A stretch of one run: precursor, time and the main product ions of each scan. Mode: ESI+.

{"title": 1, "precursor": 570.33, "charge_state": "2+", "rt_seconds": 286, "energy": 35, "peak_list": [[408.40, 24], [440.35, 20], [482.90, 52], [491.76, 36], [505.95, 74], [539.52, 56], [541.49, 999], [548.58, 23], [561.56, 132]]}

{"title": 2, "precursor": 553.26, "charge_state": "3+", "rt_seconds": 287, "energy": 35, "peak_list": [[426.01, 243], [451.49, 176], [457.06, 119], [468.14, 99], [472.34, 87], [473.70, 160], [481.04, 134], [489.93, 174], [504.26, 137], [527.57, 110], [529.44, 141], [532.19, 74], [533.16, 89], [533.84, 189], [538.57, 121], [541.40, 77], [542.03, 349], [547.15, 95], [575.52, 342], [583.38, 94], [621.86, 245], [623.04, 92], [630.43, 196], [631.75, 391], [632.51, 251], [668.07, 75], [676.52, 406], [680.20, 73], [681.84, 222], [690.49, 999], [691.47, 258], [701.52, 287], [724.50, 73], [733.03, 236], [747.06, 150], [821.08, 88]]}

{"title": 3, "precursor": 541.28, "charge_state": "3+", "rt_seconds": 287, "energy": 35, "peak_list": [[491.31, 136], [497.82, 55], [509.64, 79], [525.79, 32], [626.36, 31], [680.06, 55], [736.48, 999]]}

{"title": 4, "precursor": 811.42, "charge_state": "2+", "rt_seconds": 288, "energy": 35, "peak_list": [[538.25, 22], [666.17, 117], [666.83, 36], [680.25, 530], [681.11, 152], [722.76, 158], [723.44, 56], [727.76, 28], [728.44, 26], [736.31, 132], [736.97, 999], [737.94, 60], [788.45, 230], [793.51, 92], [794.19, 45], [802.19, 21], [994.41, 35], [995.51, 30], [1065.46, 38], [1066.49, 78], [1067.57, 28], [1164.59, 90], [1165.54, 170], [1166.56, 56], [1221.53, 46], [1222.53, 86], [1223.60, 34]]}

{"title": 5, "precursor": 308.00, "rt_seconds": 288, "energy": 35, "peak_list": [[175.02, 79], [180.16, 34], [202.02, 262], [208.06, 50], [209.20, 110], [223.09, 21], [238.04, 48], [244.10, 865], [245.16, 124], [266.00, 458], [279.98, 999]]}

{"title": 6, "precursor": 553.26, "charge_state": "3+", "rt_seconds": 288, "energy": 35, "peak_list": [[426.02, 209], [451.21, 112], [457.09, 152], [460.68, 89], [466.39, 98], [467.94, 87], [481.79, 115], [498.63, 162], [504.26, 124], [518.70, 131], [519.68, 108], [528.09, 100], [529.47, 194], [532.12, 118], [533.38, 219], [538.42, 123], [541.64, 346], [542.35, 164], [575.37, 323], [583.37, 86], [607.92, 96], [610.46, 93], [621.75, 190], [622.60, 168], [623.40, 131], [630.53, 103], [631.94, 854], [668.20, 88], [676.50, 440], [677.63, 119], [681.49, 207], [690.46, 999], [691.25, 327], [701.48, 159], [733.13, 150], [747.13, 169]]}

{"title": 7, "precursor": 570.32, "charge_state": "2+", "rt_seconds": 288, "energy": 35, "peak_list": [[408.37, 29], [449.08, 27], [482.96, 52], [492.01, 51], [505.95, 79], [539.58, 69], [541.51, 999], [561.50, 125]]}

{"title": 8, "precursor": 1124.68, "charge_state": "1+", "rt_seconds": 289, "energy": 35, "peak_list": [[864.37, 23], [899.61, 21], [995.59, 59], [1038.76, 26], [1066.49, 999], [1096.59, 34], [1106.59, 240]]}

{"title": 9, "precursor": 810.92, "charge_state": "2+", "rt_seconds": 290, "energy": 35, "peak_list": [[538.57, 25], [555.28, 29], [666.00, 137], [679.88, 374], [680.56, 242], [722.51, 137], [723.47, 34], [727.66, 41], [728.45, 24], [736.52, 999], [737.44, 110], [788.07, 180], [788.97, 22], [793.10, 72], [793.86, 34], [801.66, 26], [994.43, 43], [1065.44, 61], [1066.63, 50], [1164.48, 143], [1165.48, 74], [1221.65, 70], [1222.57, 48]]}

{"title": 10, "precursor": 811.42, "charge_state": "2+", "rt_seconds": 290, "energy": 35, "peak_list": [[308.22, 30], [439.25, 23], [538.21, 22], [666.18, 138], [666.91, 37], [679.78, 170], [680.43, 557], [681.51, 23], [722.39, 56], [723.05, 133], [727.71, 46], [728.50, 27], [736.32, 290], [736.97, 999], [737.98, 25], [788.23, 193], [788.90, 55], [793.51, 120], [801.70, 40], [994.42, 29], [995.44, 39], [1065.46, 50], [1066.47, 67], [1164.48, 114], [1165.49, 155], [1166.45, 54], [1221.60, 55], [1222.60, 72], [1223.58, 28]]}

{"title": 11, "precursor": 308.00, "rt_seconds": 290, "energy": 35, "peak_list": [[175.04, 76], [180.16, 21], [202.10, 284], [208.05, 63], [209.19, 85], [223.02, 20], [238.08, 26], [244.07, 867], [245.12, 121], [265.91, 449], [280.01, 999]]}

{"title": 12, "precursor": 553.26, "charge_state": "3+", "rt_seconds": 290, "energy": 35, "peak_list": [[420.91, 89], [426.49, 201], [451.96, 90], [454.74, 89], [457.17, 264], [460.62, 85], [468.07, 221], [489.90, 135], [491.69, 90], [504.34, 117], [518.34, 140], [519.76, 131], [527.92, 117], [529.46, 269], [532.46, 197], [533.44, 286], [541.72, 374], [542.46, 229], [575.56, 393], [583.64, 131], [621.89, 168], [622.78, 134], [630.63, 214], [631.81, 578], [639.54, 100], [668.33, 111], [669.14, 115], [676.62, 107], [677.30, 118], [682.29, 110], [690.51, 999], [691.34, 176], [701.48, 300], [732.98, 324], [747.03, 120], [821.19, 109]]}

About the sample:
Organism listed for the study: Spinacia oleracea
Mass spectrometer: LTQ-FT (Thermo Fisher Scientific)
This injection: cultivar: Kanaji; organism: Spinacia oleracea; tissue: leaf
Title: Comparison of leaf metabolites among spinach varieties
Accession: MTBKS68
